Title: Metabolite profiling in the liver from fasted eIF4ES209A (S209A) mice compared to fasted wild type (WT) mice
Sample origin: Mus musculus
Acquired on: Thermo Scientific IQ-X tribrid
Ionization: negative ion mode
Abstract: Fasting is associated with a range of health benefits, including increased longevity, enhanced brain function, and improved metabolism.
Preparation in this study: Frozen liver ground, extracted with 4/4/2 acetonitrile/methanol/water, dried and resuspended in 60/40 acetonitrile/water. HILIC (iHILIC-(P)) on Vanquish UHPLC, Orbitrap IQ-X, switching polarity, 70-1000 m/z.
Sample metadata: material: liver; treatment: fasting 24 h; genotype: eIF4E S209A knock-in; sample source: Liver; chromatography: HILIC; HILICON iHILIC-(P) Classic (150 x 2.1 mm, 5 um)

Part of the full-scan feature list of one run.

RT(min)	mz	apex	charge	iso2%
5.01	270.946	2.3e5	-	-
5.01	142.917	2.0e5	-	-
5.01	140.919	1.9e5	-	-
5.01	252.935	9.0e4	-	-
5.01	254.933	8.2e4	-	-
5.01	167.852	8.0e4	-	-
5.01	377.049	5.3e4	-	-
5.01	171.848	3.2e4	-	-
5.01	396.110	2.2e4	-	-
5.04	110.985	7.8e4	-	-
5.04	78.959	4.5e4	-	-
5.04	359.039	3.1e4	-	-
5.04	221.067	2.8e4	-	-
5.04	324.073	1.7e4	-	-
5.06	185.030	2.4e4	-	-
5.06	340.104	1.7e4	-	-
5.09	199.073	1.8e5	1	-
5.09	376.119	1.7e5	1	-
5.09	260.096	1.1e5	1	6
5.09	160.062	5.5e4	-	-
5.09	162.077	2.2e4	-	-
5.09	226.109	1.8e4	-	-
5.09	155.083	1.7e4	-	-
5.09	182.119	1.7e4	-	-
5.09	113.036	1.4e4	-	-
5.09	116.077	1.4e4	-	-
5.11	224.166	2.0e5	1	-
5.11	169.098	1.5e5	1	-
5.11	109.041	1.3e5	-	-
5.11	142.999	8.8e4	-	-
5.11	118.051	4.8e4	-	-
5.11	188.093	3.8e4	-	-
5.11	159.078	3.1e4	-	-
5.11	176.093	2.8e4	-	-
5.11	121.051	2.5e4	-	-
5.11	156.043	1.9e4	-	-
5.11	158.046	1.4e4	-	-
5.14	307.105	1.2e5	1	-
5.14	470.190	9.4e4	1	-
5.14	281.090	8.7e4	-	-
5.14	384.153	7.2e4	1	-
5.14	202.109	5.0e4	-	-
5.14	158.119	4.2e4	-	-
5.14	769.313	4.0e4	1	-
5.14	587.269	2.7e4	-	-
5.14	175.025	2.6e4	-	-
5.14	160.098	2.3e4	-	-
5.14	406.135	1.8e4	-	-
5.14	93.046	1.6e4	-	-
5.16	535.155	2.1e5	1	4
5.16	146.046	1.3e5	1	-
5.16	268.072	6.2e4	-	-
5.16	738.271	5.7e4	1	-
5.16	478.162	5.3e4	1	-
5.16	149.046	5.1e4	-	-
5.16	278.125	4.8e4	1	-
5.16	128.072	4.0e4	-	-
5.16	855.350	4.0e4	-	-
5.16	184.098	4.0e4	-	-
5.16	652.234	2.1e4	-	-
5.16	270.102	1.7e4	-	-
5.16	320.063	1.6e4	-	-
5.19	123.902	1.6e5	-	-
5.19	125.900	7.0e4	-	-
5.19	889.258	4.4e4	1	-
5.19	289.056	2.6e4	-	-
5.19	241.108	1.7e4	-	-
5.19	365.157	1.7e4	-	-
5.21	88.988	9.8e4	-	-
5.21	203.067	2.3e4	-	-
5.21	263.040	1.8e4	-	-
5.21	686.072	1.4e4	-	-
5.24	124.992	9.7e4	-	-
5.24	203.542	7.4e4	2	-
5.24	76.238	4.8e4	-	-
5.24	76.240	3.2e4	-	-
5.24	131.085	1.9e4	-	-
5.24	272.944	1.9e4	-	-
5.24	270.946	1.7e4	-	-
5.24	231.124	1.7e4	-	-
5.26	300.128	3.9e4	1	-
5.26	294.102	3.6e4	-	-
5.26	130.094	3.0e4	-	-
5.26	301.141	2.8e4	-	-
5.26	708.124	1.8e4	-	-
5.29	367.118	1.5e5	1	-
5.29	337.045	1.3e5	1	-
5.29	152.023	7.9e4	-	-
5.29	170.997	5.7e4	-	-
5.29	362.114	4.8e4	1	-
5.29	366.105	4.2e4	-	-
5.29	406.183	2.2e4	-	-
5.29	303.059	1.4e4	-	-
5.29	295.140	1.4e4	-	-
5.31	173.093	1.0e5	1	-
5.31	108.020	4.8e4	-	-
5.31	151.020	3.4e4	-	-
5.31	305.030	3.2e4	-	-
5.31	325.042	3.2e4	-	-
5.31	227.033	1.9e4	-	-
